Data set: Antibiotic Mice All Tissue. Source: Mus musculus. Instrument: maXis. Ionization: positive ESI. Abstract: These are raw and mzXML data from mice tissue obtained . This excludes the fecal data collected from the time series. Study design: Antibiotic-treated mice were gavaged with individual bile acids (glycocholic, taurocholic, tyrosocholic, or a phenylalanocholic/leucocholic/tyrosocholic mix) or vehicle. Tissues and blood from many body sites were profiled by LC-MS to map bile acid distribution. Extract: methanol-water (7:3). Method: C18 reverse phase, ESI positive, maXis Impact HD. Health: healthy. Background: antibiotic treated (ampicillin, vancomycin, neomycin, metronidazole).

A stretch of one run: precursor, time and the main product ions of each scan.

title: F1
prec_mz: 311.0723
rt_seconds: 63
peakList:
  203.051: 999
  136.077: 191
  185.041: 172
  204.048: 167
  149.019: 115
  239.051: 107
  196.047: 100
  205.047: 90
  167.027: 89
  151.036: 84
  257.065: 75
  113.009: 73
  231.046: 65
  165.057: 60

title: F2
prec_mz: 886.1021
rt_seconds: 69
peakList:
  265.080: 999
  644.012: 344
  266.081: 109
  598.144: 86
  645.001: 75
  149.034: 71
  157.134: 70
  625.050: 68
  262.105: 67
  152.039: 65
  497.098: 62
  727.815: 62
  703.718: 61
  81.030: 58

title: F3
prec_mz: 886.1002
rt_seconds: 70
peakList:
  265.080: 999
  644.017: 306
  266.079: 121
  149.032: 67
  635.070: 58
  644.822: 55
  267.887: 54
  204.139: 53
  687.091: 53
  537.074: 52
  562.269: 50
  168.066: 47
  297.109: 44
  740.777: 44

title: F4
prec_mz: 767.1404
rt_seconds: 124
peakList:
  622.026: 999
  146.118: 216
  623.038: 114
  216.095: 77
  215.087: 76
  623.002: 76
  592.468: 68
  624.053: 64
  204.093: 61
  611.600: 58
  723.425: 57
  624.562: 55

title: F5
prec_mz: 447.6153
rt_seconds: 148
peakList:
  136.061: 999
  152.056: 216
  229.117: 122
  215.140: 118
  173.127: 110
  201.126: 92
  232.086: 68
  137.065: 67
  216.089: 65
  102.053: 63
  183.115: 62
  189.088: 60
  246.141: 58
  199.102: 55

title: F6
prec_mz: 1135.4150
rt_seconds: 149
peakList:
  292.103: 999
  274.092: 464
  657.235: 460
  366.139: 439
  204.087: 292
  293.105: 147
  658.240: 138
  528.201: 110
  690.256: 104
  275.095: 82
  454.156: 79
  367.138: 66
  256.077: 54
  659.242: 49

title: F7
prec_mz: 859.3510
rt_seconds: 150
peakList:
  204.086: 999
  704.349: 712
  163.059: 585
  366.139: 290
  325.115: 272
  186.075: 197
  705.359: 190
  528.197: 187
  532.268: 171
  168.068: 129
  205.092: 119
  690.253: 118
  622.033: 116
  152.058: 103

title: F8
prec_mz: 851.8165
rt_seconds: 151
peakList:
  229.154: 999
  231.170: 983
  622.021: 293
  204.088: 261
  366.137: 209
  232.167: 185
  230.154: 115
  275.097: 99
  274.098: 96
  152.058: 92
  572.128: 88
  292.105: 77
  116.070: 73
  154.054: 69

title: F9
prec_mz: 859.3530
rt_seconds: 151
peakList:
  204.088: 999
  163.061: 535
  704.346: 487
  366.139: 450
  173.092: 325
  705.347: 230
  325.114: 172
  205.092: 157
  532.269: 156
  528.196: 141
  152.056: 132
  186.075: 127
  690.248: 121
  454.225: 105

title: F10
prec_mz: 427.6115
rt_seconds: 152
peakList:
  136.061: 999
  144.066: 244
  112.051: 238
  200.035: 116
  246.044: 111
  137.064: 69
  216.089: 68
  223.111: 63
  425.242: 61
  192.079: 50
  187.104: 47
  169.097: 34
  172.040: 34
  119.039: 30

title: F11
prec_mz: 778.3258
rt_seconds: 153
peakList:
  204.086: 999
  704.352: 386
  163.061: 262
  173.091: 252
  186.075: 152
  366.147: 151
  705.350: 145
  145.052: 128
  168.066: 119
  136.062: 114
  532.259: 110
  205.087: 94
  431.212: 87
  127.039: 67

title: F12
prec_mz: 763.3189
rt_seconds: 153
peakList:
  204.086: 999
  163.059: 333
  704.345: 273
  173.091: 262
  186.076: 247
  501.265: 190
  532.259: 184
  145.048: 171
  622.030: 163
  366.140: 154
  126.057: 141
  168.068: 125
  274.154: 117
  205.089: 107

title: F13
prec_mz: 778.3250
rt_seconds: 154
peakList:
  204.087: 999
  163.061: 477
  173.090: 408
  704.354: 397
  366.141: 235
  145.050: 168
  168.063: 165
  186.076: 158
  325.111: 150
  138.058: 132
  532.262: 122
  431.212: 121
  274.147: 121
  705.339: 107

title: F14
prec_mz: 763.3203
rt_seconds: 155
peakList:
  204.086: 999
  704.350: 277
  173.091: 271
  163.058: 204
  366.140: 182
  705.347: 158
  274.144: 150
  168.065: 137
  532.260: 135
  622.026: 131
  126.057: 121
  431.213: 109
  760.359: 100
  501.278: 91

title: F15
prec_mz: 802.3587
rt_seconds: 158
peakList:
  802.359: 999
  454.232: 731
  213.085: 546
  477.192: 475
  326.171: 447
  243.110: 380
  459.183: 331
  185.091: 317
  455.236: 309
  460.180: 263
  235.087: 249
  568.282: 231
  478.193: 210
  214.089: 206

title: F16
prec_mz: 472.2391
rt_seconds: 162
peakList:
  345.130: 999
  187.108: 560
  215.103: 523
  229.118: 431
  215.140: 310
  147.111: 280
  155.083: 259
  260.193: 237
  185.088: 221
  245.113: 218
  201.123: 202
  282.186: 190
  197.091: 186
  300.192: 182

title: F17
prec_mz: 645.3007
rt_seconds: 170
peakList:
  213.086: 999
  645.306: 612
  643.344: 536
  326.168: 388
  248.163: 350
  86.097: 336
  185.092: 308
  454.246: 220
  327.174: 193
  228.134: 180
  229.154: 147
  455.234: 127
  506.250: 127
  430.201: 123

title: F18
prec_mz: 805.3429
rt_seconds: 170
peakList:
  805.342: 999
  129.102: 679
  433.172: 672
  244.133: 483
  373.174: 286
  355.157: 240
  226.120: 216
  344.129: 200
  434.171: 181
  229.153: 180
  213.085: 162
  585.251: 123
  185.093: 115
  217.119: 113

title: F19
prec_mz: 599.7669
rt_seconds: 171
peakList:
  136.077: 999
  348.120: 588
  235.145: 504
  366.134: 501
  175.072: 257
  263.137: 191
  203.064: 186
  349.124: 180
  393.080: 172
  300.148: 124
  251.103: 122
  390.205: 122
  456.259: 121
  234.150: 119

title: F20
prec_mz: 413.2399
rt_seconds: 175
peakList:
  181.098: 999
  171.113: 440
  199.109: 351
  136.061: 274
  173.130: 171
  116.069: 153
  185.094: 150
  213.091: 104
  200.071: 102
  129.103: 99
  184.079: 96
  155.077: 94
  280.166: 94
  184.063: 90

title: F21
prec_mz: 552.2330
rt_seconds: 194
peakList:
  120.082: 999
  263.103: 204
  274.104: 174
  256.099: 166
  159.079: 138
  235.108: 136
  177.056: 90
  261.126: 90
  121.085: 85
  376.151: 78
  264.120: 69
  275.107: 68
  278.160: 54
  160.079: 53

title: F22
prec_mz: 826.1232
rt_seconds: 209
peakList:
  622.036: 999
  188.072: 518
  205.099: 242
  623.040: 141
  189.074: 58
  206.101: 26
  400.220: 25
  244.094: 24
  146.062: 24
  159.092: 20

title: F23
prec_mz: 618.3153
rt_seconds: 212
peakList:
  177.055: 999
  145.029: 173
  540.009: 96
  178.058: 93
  265.157: 57
  477.990: 54
  187.107: 35
  558.016: 33
  441.192: 27
  413.980: 26
  455.988: 26
  211.147: 24
  475.994: 23
  248.128: 22

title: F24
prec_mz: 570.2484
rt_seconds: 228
peakList:
  570.244: 999
  552.236: 266
  554.268: 230
  536.248: 209
  538.236: 147
  518.258: 145
  244.165: 130
  520.253: 124
  482.228: 123
  312.134: 114
  527.287: 114
  136.076: 112
  145.036: 112
  102.056: 109

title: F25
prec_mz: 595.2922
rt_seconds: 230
peakList:
  554.253: 999
  555.268: 442
  462.269: 268
  337.256: 185
  572.271: 155
  520.249: 152
  227.140: 143
  536.248: 140
  538.280: 130
  126.022: 100
  319.246: 97
  338.255: 93
  556.251: 83
  199.160: 82

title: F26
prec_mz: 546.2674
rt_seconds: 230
peakList:
  520.259: 999
  462.269: 826
  480.281: 595
  126.023: 529
  502.249: 491
  521.270: 339
  538.264: 318
  484.239: 294
  463.271: 229
  481.283: 204
  539.268: 192
  522.260: 191
  355.266: 186
  503.247: 164

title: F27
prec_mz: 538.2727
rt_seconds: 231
peakList:
  538.273: 999
  520.260: 327
  521.265: 134
  522.261: 74
  536.241: 46
  518.230: 42
  462.268: 33
  126.023: 30
  480.280: 23
  523.268: 22
  502.253: 19
  355.269: 17
  519.227: 16
  529.770: 10

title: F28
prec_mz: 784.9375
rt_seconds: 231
peakList:
  480.281: 999
  481.286: 313
  462.271: 263
  498.292: 137
  482.283: 92
  463.273: 84
  499.295: 53
  337.256: 45
  355.266: 38
  516.304: 37
  126.023: 36
  464.275: 24
  483.279: 22

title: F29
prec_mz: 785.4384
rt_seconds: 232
peakList:
  480.281: 999
  481.283: 302
  462.271: 278
  498.293: 128
  482.283: 102
  463.271: 84
  126.024: 49
  499.292: 47
  355.268: 47
  337.253: 46
  464.273: 27
  516.311: 25
  483.289: 21
  484.234: 21

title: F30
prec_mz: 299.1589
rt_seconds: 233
peakList:
  199.993: 999
  181.982: 439
  163.971: 411
  218.003: 141
  95.087: 74
  131.084: 63
  147.119: 61
  133.101: 59
  91.055: 54
  271.207: 54
  165.971: 52
  199.148: 51
  201.984: 50
  164.973: 47

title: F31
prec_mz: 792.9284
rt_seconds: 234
peakList:
  480.282: 999
  481.286: 302
  462.273: 273
  498.292: 119
  463.278: 85
  274.188: 80
  482.285: 77
  337.256: 64
  126.023: 62
  499.296: 55
  355.265: 45
  278.155: 33
  500.231: 22

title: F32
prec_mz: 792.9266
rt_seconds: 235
peakList:
  480.280: 999
  462.271: 288
  481.281: 270
  498.293: 125
  463.272: 117
  482.282: 104
  274.187: 94
  126.022: 89
  499.294: 50
  337.255: 45
  355.267: 38
  275.188: 38
  500.215: 36
  278.154: 29

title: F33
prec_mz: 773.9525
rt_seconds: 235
peakList:
  480.282: 999
  481.284: 305
  498.292: 256
  462.271: 213
  260.198: 153
  482.285: 93
  516.303: 85
  499.295: 75
  463.276: 61
  126.022: 36
  517.302: 33
  337.256: 27
  500.293: 26
  464.268: 24

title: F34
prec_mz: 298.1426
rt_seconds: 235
peakList:
  199.989: 999
  181.981: 826
  163.971: 678
  218.003: 267
  200.992: 218
  119.089: 203
  147.114: 161
  157.103: 128
  145.100: 124
  159.115: 90
  215.147: 86
  131.083: 84
  271.212: 84
  136.072: 83

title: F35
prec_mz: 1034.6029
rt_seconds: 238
peakList:
  480.280: 999
  481.283: 322
  498.290: 235
  462.269: 208
  482.282: 94
  499.294: 76
  516.301: 76
  1031.594: 75
  463.272: 65
  1032.598: 48
  126.022: 28
  517.304: 23
  500.292: 22
  337.255: 22

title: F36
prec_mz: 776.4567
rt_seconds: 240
peakList:
  480.281: 999
  481.284: 317
  498.292: 239
  462.270: 218
  482.282: 93
  516.301: 84
  499.294: 77
  463.273: 71
  126.022: 35
  517.303: 31
  337.255: 28
  355.265: 26
  500.293: 26
  483.285: 24

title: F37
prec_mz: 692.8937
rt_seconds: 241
peakList:
  480.283: 999
  347.231: 532
  357.252: 483
  481.286: 340
  317.216: 337
  359.268: 299
  231.100: 293
  462.272: 290
  361.242: 207
  351.202: 148
  244.164: 146
  463.277: 143
  203.109: 140
  348.233: 135

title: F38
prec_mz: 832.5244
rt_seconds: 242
peakList:
  317.224: 999
  318.230: 156
  480.285: 140
  126.025: 102
  462.282: 64
  635.319: 61
  481.284: 59
  318.174: 58
  636.329: 39
  482.288: 33
  147.119: 32
  173.134: 28
  632.360: 27
  130.091: 27

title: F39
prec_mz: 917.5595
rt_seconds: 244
peakList:
  288.209: 999
  480.289: 367
  803.516: 185
  289.213: 163
  481.294: 134
  498.302: 130
  402.261: 126
  516.312: 101
  293.142: 74
  462.275: 69
  482.285: 55
  804.514: 55
  499.301: 53
  805.505: 42

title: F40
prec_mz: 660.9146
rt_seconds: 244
peakList:
  288.209: 999
  480.289: 395
  289.213: 162
  462.280: 131
  481.290: 116
  126.025: 72
  463.278: 65
  337.260: 57
  482.287: 49
  498.300: 46
  293.146: 40
  355.266: 36
  290.218: 30
  499.309: 22

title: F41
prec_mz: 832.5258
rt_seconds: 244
peakList:
  317.226: 999
  480.289: 430
  462.280: 176
  628.350: 119
  269.160: 107
  481.288: 105
  208.068: 104
  318.229: 101
  319.246: 91
  143.124: 81
  355.269: 78
  126.022: 76
  478.282: 76
  389.262: 74

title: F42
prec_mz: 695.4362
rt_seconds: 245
peakList:
  480.287: 999
  359.265: 837
  462.279: 365
  357.257: 218
  171.117: 201
  498.297: 199
  126.024: 178
  481.293: 163
  360.273: 139
  355.268: 124
  463.277: 117
  361.247: 108
  337.267: 94
  215.139: 88

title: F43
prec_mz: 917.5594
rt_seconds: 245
peakList:
  288.208: 999
  480.285: 718
  293.140: 304
  481.292: 175
  402.250: 173
  498.305: 170
  405.244: 118
  516.307: 116
  804.514: 102
  403.233: 94
  294.184: 89
  803.515: 82
  483.297: 81
  289.207: 77

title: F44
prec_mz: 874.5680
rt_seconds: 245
peakList:
  359.263: 999
  480.291: 351
  357.254: 327
  360.252: 236
  462.274: 144
  463.276: 106
  361.251: 103
  126.027: 91
  481.291: 89
  337.260: 76
  242.187: 62
  174.060: 56
  147.116: 55
  498.296: 51

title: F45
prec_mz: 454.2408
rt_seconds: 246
peakList:
  220.101: 999
  147.046: 902
  163.042: 522
  204.106: 280
  291.176: 270
  120.084: 232
  387.275: 166
  175.123: 149
  255.148: 145
  292.206: 142
  164.045: 141
  147.113: 116
  129.105: 111
  221.102: 104

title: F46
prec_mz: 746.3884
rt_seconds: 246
peakList:
  480.289: 999
  488.738: 500
  454.242: 324
  276.139: 281
  498.298: 278
  489.238: 257
  347.182: 236
  456.304: 202
  481.284: 194
  462.277: 189
  120.084: 164
  701.335: 148
  630.297: 138
  272.173: 129

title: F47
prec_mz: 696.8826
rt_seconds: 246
peakList:
  480.288: 999
  359.258: 641
  171.113: 606
  481.285: 556
  462.277: 363
  357.251: 321
  354.179: 259
  482.288: 256
  498.288: 225
  439.237: 196
  337.253: 172
  499.302: 160
  126.025: 160
  365.225: 158

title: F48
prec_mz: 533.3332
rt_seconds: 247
peakList:
  126.024: 999
  208.067: 266
  129.104: 251
  335.239: 245
  462.273: 236
  355.270: 224
  234.129: 207
  157.103: 204
  173.130: 200
  518.241: 197
  147.116: 191
  460.257: 179
  337.256: 177
  159.122: 170

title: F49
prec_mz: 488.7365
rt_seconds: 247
peakList:
  120.082: 999
  343.213: 243
  276.139: 190
  255.148: 156
  177.104: 151
  458.242: 143
  191.120: 122
  272.174: 106
  205.100: 86
  126.026: 82
  175.119: 77
  121.085: 75
  219.114: 73
  460.321: 56

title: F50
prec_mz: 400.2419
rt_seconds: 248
peakList:
  284.174: 999
  110.073: 543
  126.024: 297
  266.163: 265
  285.176: 182
  156.079: 173
  147.115: 151
  129.103: 113
  355.268: 108
  337.256: 107
  199.182: 87
  159.118: 77
  161.135: 72
  319.244: 72

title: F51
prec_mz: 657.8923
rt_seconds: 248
peakList:
  284.175: 999
  480.285: 272
  462.275: 162
  285.180: 126
  481.291: 102
  496.275: 81
  126.023: 76
  498.296: 67
  292.201: 55
  482.282: 50
  266.163: 47
  463.278: 43
  337.258: 40
  478.277: 31

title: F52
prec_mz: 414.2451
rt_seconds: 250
peakList:
  312.183: 999
  175.121: 869
  110.073: 452
  313.185: 174
  335.243: 106
  157.094: 105
  156.080: 85
  158.099: 82
  294.172: 78
  126.025: 77
  180.089: 75
  143.121: 74
  353.256: 72
  295.156: 60

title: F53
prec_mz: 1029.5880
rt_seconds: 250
peakList:
  496.282: 999
  497.284: 276
  498.291: 168
  480.287: 166
  478.271: 130
  462.275: 99
  481.291: 52
  514.296: 43
  499.297: 40
  479.273: 38
  460.263: 34
  516.307: 31
  463.278: 29
  126.023: 22

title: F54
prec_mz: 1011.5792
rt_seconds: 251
peakList:
  496.280: 999
  498.293: 532
  497.283: 299
  478.270: 236
  480.284: 207
  499.298: 150
  462.273: 149
  514.289: 120
  460.256: 103
  464.290: 72
  479.273: 69
  481.288: 63
  463.275: 52
  126.024: 44

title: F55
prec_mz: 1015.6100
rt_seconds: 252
peakList:
  462.274: 999
  498.296: 771
  480.284: 753
  516.307: 340
  463.278: 270
  481.288: 266
  499.299: 220
  464.287: 145
  517.310: 116
  482.291: 77
  337.256: 70
  500.294: 64
  496.277: 60
  465.291: 42

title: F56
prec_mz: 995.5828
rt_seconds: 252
peakList:
  462.273: 999
  464.289: 910
  480.289: 670
  498.299: 626
  516.308: 260
  482.293: 250
  496.275: 249
  463.275: 245
  481.293: 183
  465.293: 146
  500.309: 113
  499.296: 112
  483.300: 103
  359.242: 86

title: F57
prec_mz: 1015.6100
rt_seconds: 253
peakList:
  462.274: 999
  480.285: 665
  498.295: 605
  463.278: 293
  516.308: 254
  481.286: 219
  499.298: 208
  464.281: 136
  517.310: 86
  482.286: 69
  500.298: 56
  337.259: 52
  518.302: 34
  502.336: 33

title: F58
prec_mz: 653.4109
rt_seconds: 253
peakList:
  275.212: 999
  462.275: 464
  480.289: 188
  463.280: 157
  337.259: 124
  276.216: 121
  481.289: 105
  338.262: 35
  464.267: 31
  498.292: 29
  465.282: 29

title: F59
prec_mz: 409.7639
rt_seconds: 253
peakList:
  303.218: 999
  175.122: 160
  304.221: 146
  337.258: 135
  286.192: 84
  227.146: 83
  209.138: 58
  126.023: 57
  319.248: 56
  338.257: 46
  208.064: 45
  213.166: 38
  158.093: 34
  211.151: 33

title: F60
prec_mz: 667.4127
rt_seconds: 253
peakList:
  303.218: 999
  462.274: 658
  480.288: 203
  463.282: 169
  304.220: 169
  337.257: 154
  498.296: 98
  481.291: 50
  338.259: 39
  302.215: 39
  499.294: 37
  464.272: 29
  319.246: 27
  516.301: 25

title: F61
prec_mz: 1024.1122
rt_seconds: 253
peakList:
  498.299: 999
  516.305: 962
  462.274: 657
  480.293: 481
  517.313: 253
  499.304: 219
  481.292: 216
  1015.616: 201
  1017.622: 140
  498.244: 133
  501.314: 121
  1016.613: 113
  518.321: 110
  508.268: 103

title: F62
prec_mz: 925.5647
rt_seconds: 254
peakList:
  498.293: 999
  480.281: 921
  462.276: 681
  818.513: 497
  516.304: 377
  481.287: 249
  499.298: 236
  303.213: 223
  463.271: 219
  302.215: 208
  517.304: 204
  407.267: 203
  482.292: 170
  819.529: 142

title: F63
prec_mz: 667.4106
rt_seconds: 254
peakList:
  303.217: 999
  462.274: 504
  463.277: 228
  480.285: 185
  337.256: 153
  304.219: 152
  498.289: 68
  464.273: 59
  302.212: 53
  308.230: 44
  338.262: 43
  481.280: 38
  319.240: 34
  143.117: 32

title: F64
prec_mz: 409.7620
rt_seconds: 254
peakList:
  303.218: 999
  337.256: 450
  175.120: 320
  304.217: 167
  129.101: 145
  86.100: 132
  147.111: 119
  227.141: 101
  319.249: 96
  213.162: 89
  159.115: 78
  209.138: 78
  338.259: 74
  199.149: 72

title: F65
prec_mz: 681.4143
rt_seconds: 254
peakList:
  462.268: 999
  331.224: 439
  480.284: 418
  463.272: 224
  337.253: 171
  498.293: 144
  332.232: 95
  481.281: 81
  423.753: 70
  464.271: 61
  132.084: 42
  422.747: 41
  322.183: 41
  227.092: 40

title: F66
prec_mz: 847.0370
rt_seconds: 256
peakList:
  661.468: 999
  462.272: 692
  480.287: 652
  498.295: 576
  146.168: 557
  662.474: 413
  516.307: 345
  463.279: 240
  499.297: 167
  663.466: 155
  481.286: 146
  517.315: 97
  482.292: 92
  333.200: 87

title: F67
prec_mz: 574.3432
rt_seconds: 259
peakList:
  462.268: 999
  480.290: 214
  86.099: 171
  337.257: 164
  312.192: 138
  215.143: 119
  319.242: 110
  463.272: 110
  217.133: 109
  229.162: 105
  294.143: 99
  231.162: 96
  464.259: 94
  246.138: 86

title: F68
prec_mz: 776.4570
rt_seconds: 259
peakList:
  462.273: 999
  480.285: 674
  498.295: 608
  463.277: 316
  516.307: 306
  481.288: 209
  499.300: 197
  517.309: 106
  464.275: 98
  337.258: 96
  482.288: 63
  500.296: 56
  518.310: 28
  338.261: 24

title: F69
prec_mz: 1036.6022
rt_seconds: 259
peakList:
  462.272: 999
  498.293: 765
  480.282: 759
  463.275: 661
  499.297: 583
  481.286: 569
  516.304: 403
  464.273: 274
  482.283: 258
  500.296: 258
  517.307: 256
  1032.606: 234
  1033.606: 196
  518.307: 139

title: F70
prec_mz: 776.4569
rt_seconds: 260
peakList:
  462.271: 999
  480.283: 652
  498.294: 549
  463.275: 327
  516.306: 295
  481.286: 212
  499.296: 185
  337.255: 103
  517.308: 95
  464.273: 87
  500.294: 61
  482.285: 53
  518.307: 34
  338.256: 25

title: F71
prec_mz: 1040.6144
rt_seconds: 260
peakList:
  1031.595: 999
  498.288: 650
  1032.593: 473
  516.300: 464
  462.272: 395
  480.282: 360
  1033.600: 266
  499.285: 261
  538.292: 180
  517.306: 150
  500.295: 119
  463.268: 118
  518.300: 102
  536.323: 92

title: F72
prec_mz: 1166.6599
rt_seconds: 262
peakList:
  651.364: 999
  498.292: 438
  462.265: 432
  480.275: 281
  652.362: 198
  517.305: 186
  597.330: 162
  633.344: 159
  651.287: 137
  463.264: 117
  1032.583: 91
  516.285: 90
  500.300: 89
  720.359: 68

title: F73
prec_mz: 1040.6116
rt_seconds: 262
peakList:
  1031.602: 999
  516.303: 862
  480.280: 699
  1032.606: 635
  462.271: 601
  498.293: 501
  481.275: 307
  499.293: 267
  1033.587: 249
  533.331: 231
  517.299: 207
  463.275: 177
  1036.591: 134
  538.298: 120

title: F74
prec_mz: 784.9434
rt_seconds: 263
peakList:
  538.284: 999
  462.275: 948
  480.283: 815
  498.295: 804
  539.289: 471
  463.271: 391
  516.299: 352
  499.298: 259
  481.286: 208
  337.256: 146
  413.268: 139
  540.287: 119
  464.261: 116
  500.296: 101

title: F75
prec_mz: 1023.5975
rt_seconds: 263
peakList:
  516.306: 999
  498.293: 843
  499.294: 514
  462.269: 456
  480.281: 417
  1013.587: 322
  1014.606: 318
  517.304: 295
  463.270: 267
  1015.590: 218
  481.281: 203
  500.299: 174
  1017.592: 171
  482.285: 153

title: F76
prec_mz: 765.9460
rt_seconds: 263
peakList:
  480.279: 999
  462.274: 980
  498.294: 673
  499.292: 280
  516.302: 278
  481.284: 265
  463.275: 253
  482.292: 133
  464.280: 120
  337.256: 96
  517.298: 78
  498.219: 61
  500.294: 57
  465.276: 44

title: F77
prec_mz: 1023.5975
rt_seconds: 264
peakList:
  516.301: 999
  498.290: 931
  480.279: 542
  1013.589: 365
  462.270: 277
  517.309: 244
  499.295: 239
  463.269: 202
  1014.595: 201
  481.276: 178
  500.300: 144
  464.285: 120
  1016.613: 117
  518.308: 111

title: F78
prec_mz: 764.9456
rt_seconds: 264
peakList:
  462.271: 999
  480.280: 718
  498.290: 673
  463.272: 386
  516.306: 271
  481.288: 232
  499.296: 220
  464.275: 108
  517.303: 107
  337.259: 100
  482.262: 89
  500.300: 86
  518.297: 81
  319.245: 46

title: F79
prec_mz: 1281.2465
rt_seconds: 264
peakList:
  1031.592: 999
  1032.594: 275
  498.294: 271
  516.303: 185
  1034.596: 162
  1033.600: 139
  1013.574: 132
  1014.576: 90
  462.266: 88
  1013.624: 74
  1278.372: 64
  1269.781: 62
  517.297: 60
  480.268: 58

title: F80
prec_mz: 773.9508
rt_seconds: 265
peakList:
  462.268: 999
  480.279: 685
  498.289: 571
  516.300: 303
  463.271: 282
  481.281: 190
  499.292: 174
  337.254: 99
  464.270: 93
  517.302: 90
  500.291: 59
  482.278: 59
  518.301: 33
  338.256: 32

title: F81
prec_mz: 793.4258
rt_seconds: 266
peakList:
  462.268: 999
  480.281: 736
  498.294: 268
  481.284: 217
  516.302: 199
  463.276: 194
  499.298: 181
  538.279: 164
  337.259: 154
  464.268: 93
  500.287: 90
  482.309: 86
  215.182: 64
  445.310: 63

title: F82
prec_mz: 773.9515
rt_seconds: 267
peakList:
  462.269: 999
  480.280: 689
  498.291: 618
  516.302: 300
  463.272: 294
  481.284: 197
  499.294: 163
  517.305: 93
  337.253: 92
  464.273: 87
  482.281: 63
  500.292: 52
  518.302: 33
  338.256: 26

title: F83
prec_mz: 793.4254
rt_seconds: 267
peakList:
  462.269: 999
  480.279: 840
  498.289: 464
  516.305: 230
  481.291: 209
  463.272: 194
  499.308: 164
  517.303: 159
  337.253: 147
  538.279: 118
  338.258: 86
  261.161: 79
  464.258: 77
  483.281: 74

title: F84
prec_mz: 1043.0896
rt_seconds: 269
peakList:
  1031.596: 999
  516.297: 928
  1032.605: 775
  462.270: 563
  498.290: 545
  1033.585: 391
  480.280: 278
  533.329: 253
  517.305: 247
  538.286: 208
  539.309: 162
  499.299: 142
  463.278: 141
  500.286: 125

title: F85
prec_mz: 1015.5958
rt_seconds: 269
peakList:
  462.269: 999
  480.281: 565
  498.287: 350
  516.300: 272
  463.274: 245
  481.285: 191
  464.277: 107
  337.254: 98
  500.286: 79
  482.279: 75
  462.206: 67
  499.296: 62
  126.022: 56
  517.306: 50

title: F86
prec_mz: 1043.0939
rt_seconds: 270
peakList:
  1031.596: 999
  516.298: 814
  498.290: 651
  1032.602: 585
  480.283: 472
  462.273: 365
  1033.598: 357
  499.295: 257
  533.323: 224
  538.285: 224
  539.326: 202
  539.289: 201
  463.269: 184
  1034.608: 172

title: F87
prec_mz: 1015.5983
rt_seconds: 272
peakList:
  462.269: 999
  480.281: 761
  498.294: 420
  463.274: 330
  516.306: 223
  481.289: 199
  499.296: 171
  464.276: 118
  517.312: 90
  482.285: 72
  337.252: 70
  498.220: 50
  500.291: 46
  479.288: 45

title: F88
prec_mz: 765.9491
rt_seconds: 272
peakList:
  462.270: 999
  480.283: 831
  498.296: 772
  463.269: 389
  499.300: 361
  516.301: 311
  481.285: 232
  464.277: 179
  337.261: 145
  482.286: 130
  500.307: 95
  449.213: 80
  187.108: 69
  207.065: 69

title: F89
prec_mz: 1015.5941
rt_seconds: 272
peakList:
  462.267: 999
  480.282: 944
  498.289: 591
  463.271: 335
  516.298: 252
  481.283: 245
  499.297: 139
  482.284: 95
  538.279: 83
  500.294: 83
  464.280: 81
  337.252: 72
  1013.572: 58
  337.191: 44

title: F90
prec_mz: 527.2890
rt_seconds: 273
peakList:
  462.274: 999
  520.267: 399
  337.257: 329
  463.274: 256
  480.288: 183
  148.009: 173
  413.260: 163
  395.272: 162
  484.251: 155
  502.262: 155
  227.182: 135
  264.144: 114
  521.275: 113
  199.178: 112

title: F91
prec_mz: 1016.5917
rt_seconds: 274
peakList:
  462.268: 999
  480.279: 601
  498.290: 522
  516.300: 312
  463.273: 298
  481.278: 204
  499.294: 202
  464.279: 140
  500.296: 98
  482.278: 75
  517.311: 63
  463.179: 56
  538.285: 55
  191.054: 45
